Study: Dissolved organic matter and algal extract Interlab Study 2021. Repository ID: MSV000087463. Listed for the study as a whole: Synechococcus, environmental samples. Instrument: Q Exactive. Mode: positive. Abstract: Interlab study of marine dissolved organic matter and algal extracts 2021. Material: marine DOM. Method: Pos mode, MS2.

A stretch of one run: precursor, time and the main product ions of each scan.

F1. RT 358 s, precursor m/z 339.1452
strong (>30%): 93.071 109.066 119.087 121.066 145.102 159.082 161.097 173.097 177.092 187.113 189.092 191.108 201.092 205.087 205.124 215.108 219.103 233.118 243.103 261.115 275.131 279.127 293.142 303.126 307.127 308.116 321.138 339.149

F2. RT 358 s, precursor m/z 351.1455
strong (>30%): 83.050 109.066 119.087 145.102 157.102 159.118 173.098 185.098 187.113 189.092 199.113 201.092 203.108 213.093 217.124 227.108 229.124 231.102 245.119 259.137 273.117 287.132 291.129 305.143 315.126 319.126 320.118 333.139

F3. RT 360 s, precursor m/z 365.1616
strong (>30%): 107.087 119.087 157.102 171.118 173.097 185.097 187.113 199.113 203.108 213.093 213.129 215.108 227.108 231.103 241.124 245.118 259.135 269.119 273.151 287.130 301.146 305.143 319.156 329.141 334.131 347.152 348.149 365.166

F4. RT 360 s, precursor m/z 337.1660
strong (>30%): 83.050 119.087 121.066 145.102 157.102 159.118 161.097 171.118 173.097 187.113 189.092 203.108 213.093 215.108 217.087 217.123 231.102 231.139 245.119 259.099 259.135 273.150 277.110 291.125 301.146 305.150 319.120 319.157

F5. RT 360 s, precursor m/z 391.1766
strong (>30%): 83.050 93.071 95.050 105.071 107.087 109.066 113.061 119.087 120.082 123.081 135.081 147.082 149.025 157.102 173.098 211.114 241.125 257.118 271.135 285.115 285.151 313.145 327.161 345.136 345.173 373.132 373.173 374.165

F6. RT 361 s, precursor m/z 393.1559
strong (>30%): 83.050 107.087 109.066 120.082 173.097 185.097 199.113 201.093 213.093 227.109 229.124 241.124 255.103 255.140 269.119 273.115 283.135 287.130 297.114 301.146 315.125 329.141 333.137 347.152 357.135 361.137 375.144 393.160

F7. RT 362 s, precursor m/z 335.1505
strong (>30%): 81.071 109.066 119.087 143.087 145.102 157.102 159.082 159.118 161.097 171.118 173.097 185.098 187.077 187.113 201.092 201.129 211.114 215.108 229.087 229.124 243.139 257.120 271.135 275.131 289.146 303.133 317.142 318.138

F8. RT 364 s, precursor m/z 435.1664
strong (>30%): 81.071 83.051 93.071 95.050 105.071 107.087 109.066 111.045 119.087 121.066 133.102 135.082 159.082 167.072 173.097 227.109 269.119 283.135 297.114 311.130 329.142 357.135 371.151 385.128 389.160 403.146 417.151 435.162

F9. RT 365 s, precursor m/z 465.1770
strong (>30%): 69.035 83.051 93.071 95.051 105.071 107.087 109.066 111.045 119.087 121.066 123.082 135.082 153.056 159.081 163.076 177.092 189.092 201.093 241.125 253.126 281.119 299.131 327.126 341.140 369.134 387.147 447.163 465.173

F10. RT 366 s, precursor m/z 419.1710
strong (>30%): 81.071 83.050 93.071 95.050 105.071 107.087 109.066 119.087 121.066 123.082 135.082 147.081 149.097 151.077 157.103 159.082 163.077 167.072 173.097 267.140 295.134 299.131 313.146 341.140 355.157 359.156 373.169 401.163

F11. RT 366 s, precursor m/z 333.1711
strong (>30%): 90.056 107.087 109.066 115.077 119.087 135.082 157.102 171.118 173.098 185.097 199.062 199.113 213.092 213.128 227.108 227.145 241.124 245.118 255.102 269.157 273.116 273.151 287.130 287.167 301.119 315.126 315.162 316.158

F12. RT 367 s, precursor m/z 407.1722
strong (>30%): 83.051 93.071 95.087 105.071 109.066 119.087 133.102 135.082 145.102 157.103 173.097 227.109 241.125 255.103 255.140 269.120 283.136 287.132 297.152 301.147 311.131 329.143 343.158 361.170 371.153 375.146 389.163 407.178

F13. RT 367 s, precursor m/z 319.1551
strong (>30%): 107.087 109.066 135.082 143.087 145.102 157.102 159.118 171.118 173.097 185.097 185.134 187.113 199.113 213.092 213.129 227.108 227.144 231.103 231.139 241.126 255.141 259.100 259.136 273.115 273.151 287.139 301.146 302.142

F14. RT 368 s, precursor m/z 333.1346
strong (>30%): 90.056 93.071 95.050 95.087 105.071 107.087 109.066 115.077 119.087 157.102 171.118 173.098 183.119 185.097 199.062 199.113 213.093 213.129 227.108 241.124 255.102 273.118 273.153 287.131 287.167 301.119 315.127 315.163

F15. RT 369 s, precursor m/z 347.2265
strong (>30%): 347.228
medium (5-30%): 55.056 69.071 81.071 83.087 93.071 95.087 97.102 103.040 105.071 107.087 109.066 109.102 119.087 123.082 133.102 135.081 145.105 147.082 157.103 165.092 171.118 189.165 227.108 241.124 301.146 315.099 329.142

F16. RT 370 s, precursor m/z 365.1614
strong (>30%): 109.066 119.087 157.102 171.118 173.097 185.097 187.113 189.092 199.113 201.092 203.108 213.129 215.109 227.108 231.103 241.124 245.118 259.136 269.120 273.117 273.152 287.131 301.147 305.143 319.158 329.141 333.145 347.154

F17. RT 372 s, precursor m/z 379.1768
strong (>30%): 93.071 95.050 107.087 119.087 133.102 157.102 158.061 171.118 173.097 187.113 199.113 211.114 213.093 215.108 227.108 229.124 231.103 241.124 255.141 273.115 287.132 301.110 301.146 315.162 343.158 361.132 361.169 361.249

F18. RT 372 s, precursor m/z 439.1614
strong (>30%): 81.071 83.051 93.071 95.050 107.087 109.066 119.087 121.066 123.082 135.082 153.056 161.097 163.076 173.098 177.092 199.113 215.109 227.109 241.124 255.103 257.119 269.120 283.100 301.111 315.126 343.120 361.129 403.184

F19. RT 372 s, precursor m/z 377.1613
strong (>30%): 83.051 95.087 107.087 109.066 119.087 121.066 123.082 157.102 158.061 159.082 173.097 211.114 215.108 225.130 229.124 239.110 243.103 243.140 257.119 271.137 285.153 299.132 313.148 317.145 331.159 345.144 359.152 359.233

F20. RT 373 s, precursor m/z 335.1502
strong (>30%): 69.071 107.087 114.093 119.087 131.119 145.102 157.102 159.118 161.097 171.118 173.097 187.113 201.092 201.129 211.114 215.108 229.087 229.124 243.102 243.140 257.121 267.245 271.136 275.132 289.147 299.131 303.134 317.144

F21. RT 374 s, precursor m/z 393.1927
strong (>30%): 81.071 83.051 107.087 109.066 119.087 157.102 159.081 185.098 199.113 213.093 227.109 229.124 241.124 243.140 255.104 269.120 273.115 287.131 297.115 301.147 315.126 329.144 333.138 347.153 357.136 361.136 375.148 375.186

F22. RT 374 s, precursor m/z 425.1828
strong (>30%): 83.050 95.050 107.087 109.066 119.087 120.082 123.082 125.061 173.097 213.093 215.109 227.109 231.103 241.125 255.104 257.119 269.119 283.135 287.130 301.146 315.125 329.141 343.156 347.152 375.149 389.162 407.176 408.232

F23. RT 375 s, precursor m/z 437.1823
strong (>30%): 83.050 95.050 107.087 109.066 119.087 121.066 123.082 157.103 161.098 173.097 189.092 201.092 215.108 227.108 229.124 239.109 253.125 257.119 267.140 271.135 285.115 299.131 313.146 341.141 359.152 373.170 419.178 437.188

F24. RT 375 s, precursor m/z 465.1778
strong (>30%): 81.071 83.051 93.071 95.050 95.087 97.066 99.045 105.071 107.087 109.066 111.045 119.087 121.066 123.082 125.061 135.082 147.082 149.097 161.097 163.077 167.072 175.076 201.092 281.118 341.141 387.144 433.155 465.173

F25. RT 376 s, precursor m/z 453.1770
strong (>30%): 69.035 83.051 95.050 107.087 109.066 111.045 119.087 133.102 135.082 173.097 211.114 213.093 215.108 227.108 241.125 255.103 269.119 283.135 287.130 297.114 311.130 315.125 329.141 357.135 375.147 421.155 435.165 453.174

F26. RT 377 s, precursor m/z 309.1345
strong (>30%): 83.050 109.066 119.087 133.102 143.087 145.102 147.081 157.102 159.118 161.097 175.076 175.113 185.097 189.092 203.108 217.085 217.123 231.103 245.118 246.115 249.112 258.114 263.128 276.125 278.105 278.141 291.125 309.138

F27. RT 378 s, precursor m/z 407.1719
strong (>30%): 81.071 83.050 86.098 93.071 105.071 107.087 109.066 119.087 120.082 123.082 135.082 145.102 157.102 199.113 215.109 227.109 241.124 255.140 269.119 283.135 301.146 315.126 329.142 343.156 361.168 375.154 389.163 407.176

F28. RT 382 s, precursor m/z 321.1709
strong (>30%): 93.071 107.087 119.087 133.102 145.102 157.102 159.082 159.118 171.118 173.097 175.113 187.113 201.092 201.129 215.108 229.099 229.124 243.103 243.140 257.119 257.155 261.116 275.130 275.166 289.118 303.125 303.162 321.175

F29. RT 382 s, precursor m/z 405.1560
strong (>30%): 81.071 83.050 93.071 95.050 95.087 105.071 107.087 109.066 119.087 123.082 135.082 157.102 171.118 185.097 189.092 201.093 227.109 253.126 285.114 299.129 313.145 327.126 345.136 359.150 373.134 387.139 387.184 405.159

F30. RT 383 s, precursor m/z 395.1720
strong (>30%): 107.087 157.102 159.082 164.072 173.098 187.113 196.098 201.092 211.113 215.108 227.109 229.124 243.103 243.140 257.119 271.135 285.114 299.130 303.127 317.141 331.156 335.154 345.137 349.167 359.151 363.154 377.163 395.176

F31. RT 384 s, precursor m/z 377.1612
strong (>30%): 83.050 105.071 107.087 109.066 119.087 123.081 157.102 173.097 183.118 185.097 197.098 211.114 215.108 225.130 229.124 239.109 243.140 253.126 257.119 271.136 285.152 299.131 313.146 317.143 331.158 359.153 359.237 377.166

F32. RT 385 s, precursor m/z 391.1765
strong (>30%): 83.050 93.071 107.087 109.066 111.045 119.087 135.082 145.102 149.025 157.102 159.082 173.098 199.114 211.115 239.110 267.141 271.136 285.116 285.152 299.132 313.147 327.162 331.159 345.136 345.174 359.161 373.171 391.182

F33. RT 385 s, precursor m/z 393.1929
strong (>30%): 83.051 93.071 109.066 145.102 157.102 159.082 173.097 185.097 187.113 199.114 201.092 213.093 215.109 227.109 241.125 255.103 269.119 273.115 287.130 297.114 301.146 315.125 329.141 333.137 347.152 361.136 375.147 375.184

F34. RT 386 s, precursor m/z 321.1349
strong (>30%): 83.051 93.071 119.087 133.102 145.102 157.102 159.082 159.118 171.118 173.097 187.113 201.092 201.129 215.108 229.123 233.119 243.103 243.140 257.120 257.156 261.116 261.151 275.130 275.166 289.117 303.126 303.162 321.138

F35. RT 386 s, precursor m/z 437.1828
strong (>30%): 83.051 93.071 95.050 95.087 107.087 109.066 119.087 121.066 123.082 147.082 173.097 211.114 215.108 225.130 229.124 253.126 257.119 271.100 271.136 295.136 299.131 313.147 341.142 359.154 373.169 387.148 419.174 437.188

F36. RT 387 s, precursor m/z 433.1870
strong (>30%): 69.035 81.071 83.051 93.071 95.050 97.066 105.071 107.087 109.066 111.045 119.087 121.066 123.082 133.102 135.082 137.061 147.082 151.076 159.082 161.097 173.097 175.077 189.092 201.093 203.108 369.176 415.183 433.193

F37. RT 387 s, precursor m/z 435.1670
strong (>30%): 81.071 83.051 93.071 95.050 95.087 99.045 105.071 107.087 109.066 119.087 121.066 123.082 133.102 147.082 157.103 159.082 173.097 211.114 215.108 227.110 269.119 283.135 297.114 311.130 329.141 357.134 371.149 417.205

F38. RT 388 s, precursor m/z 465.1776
strong (>30%): 81.071 83.050 93.071 95.050 95.087 105.071 107.087 109.066 119.087 121.066 123.082 125.061 133.102 135.082 147.082 151.077 163.076 175.076 177.093 187.113 189.092 215.109 239.109 253.124 327.125 341.141 447.289 465.172

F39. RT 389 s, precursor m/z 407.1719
strong (>30%): 81.071 83.051 86.098 91.055 93.071 95.087 105.071 107.087 109.066 119.087 120.082 131.087 145.102 157.102 171.118 199.114 215.108 227.109 241.125 269.120 283.136 301.147 311.131 329.142 343.157 389.160 389.282 407.173

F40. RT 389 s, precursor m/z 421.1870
strong (>30%): 83.050 93.071 95.050 97.066 107.087 109.066 119.087 123.082 133.102 135.082 159.082 161.097 163.076 189.092 215.108 227.110 241.124 255.140 269.121 283.135 297.150 325.146 329.142 343.157 357.174 371.156 403.183 421.193

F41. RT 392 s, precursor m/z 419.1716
strong (>30%): 81.071 83.050 93.071 95.050 95.087 99.045 105.071 107.087 109.066 111.045 113.061 119.087 121.066 123.081 135.082 145.102 151.077 153.056 173.098 189.093 253.125 267.140 295.135 299.130 341.141 355.158 373.168 419.171

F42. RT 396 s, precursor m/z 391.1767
strong (>30%): 83.051 93.071 95.051 107.087 109.066 119.087 123.082 133.102 135.082 147.082 149.025 157.102 171.118 189.092 197.098 199.113 211.114 225.130 267.141 271.135 285.115 285.151 299.131 313.146 327.161 331.157 345.172 373.170

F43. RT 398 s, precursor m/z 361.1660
strong (>30%): 81.071 83.050 93.071 95.087 107.087 109.066 119.087 121.066 123.082 157.102 159.081 163.077 177.092 185.098 189.093 199.113 213.093 227.110 228.067 241.125 255.141 269.156 283.136 297.151 301.148 315.162 343.158 361.171

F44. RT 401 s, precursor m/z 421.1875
strong (>30%): 83.051 93.071 95.050 105.071 107.087 109.066 119.087 121.066 123.082 133.102 135.082 157.102 159.082 183.118 225.130 227.109 241.125 255.103 255.141 269.119 283.135 297.151 315.162 325.145 343.157 357.172 385.168 403.180

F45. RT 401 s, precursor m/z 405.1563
strong (>30%): 81.071 83.050 93.071 95.050 95.087 97.066 105.071 107.087 109.066 119.087 123.082 125.061 133.102 135.082 145.102 157.103 161.097 225.130 299.130 299.167 313.146 327.124 341.179 345.135 359.151 387.139 387.191 405.151

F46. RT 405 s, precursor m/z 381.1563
strong (>30%): 59.051 83.050 107.087 109.066 133.102 171.118 173.097 187.113 199.113 201.093 203.108 215.108 229.088 229.124 243.103 243.140 257.120 261.113 285.115 285.152 303.126 303.162 317.141 331.121 345.173 363.147 363.185 381.154

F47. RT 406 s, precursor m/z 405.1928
strong (>30%): 81.071 83.051 93.071 95.051 95.087 97.066 105.071 107.087 109.066 119.087 123.082 133.102 135.082 145.102 157.102 169.103 171.118 173.097 177.092 211.114 225.130 239.110 267.142 299.130 327.126 341.177 387.189 405.198

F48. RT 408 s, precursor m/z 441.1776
strong (>30%): 83.050 93.071 95.050 103.040 105.071 107.087 109.066 113.025 119.087 120.082 121.102 131.087 135.082 151.076 159.082 189.093 201.092 215.108 227.109 243.103 257.118 285.115 303.126 317.142 331.120 345.136 363.147 408.233

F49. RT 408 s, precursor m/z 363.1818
strong (>30%): 81.071 93.071 107.087 109.066 119.087 145.102 157.102 171.118 173.097 187.113 211.114 215.109 229.124 243.102 243.139 257.119 257.155 285.114 285.150 299.166 303.127 303.163 317.141 317.177 331.122 345.136 345.173 363.186

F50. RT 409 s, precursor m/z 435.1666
strong (>30%): 81.071 83.050 84.082 93.071 95.050 105.071 107.087 109.066 111.045 119.087 121.066 121.102 145.102 147.081 157.103 161.130 173.097 189.092 216.177 241.124 269.120 283.136 311.131 329.142 357.137 357.174 417.204 435.168

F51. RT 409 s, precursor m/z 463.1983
strong (>30%): 81.071 83.050 93.071 95.051 95.087 97.066 105.071 107.087 109.066 111.045 119.087 121.066 121.102 123.082 133.102 135.082 137.061 147.082 157.102 159.082 161.098 163.076 167.072 173.097 189.092 339.161 385.171 445.190
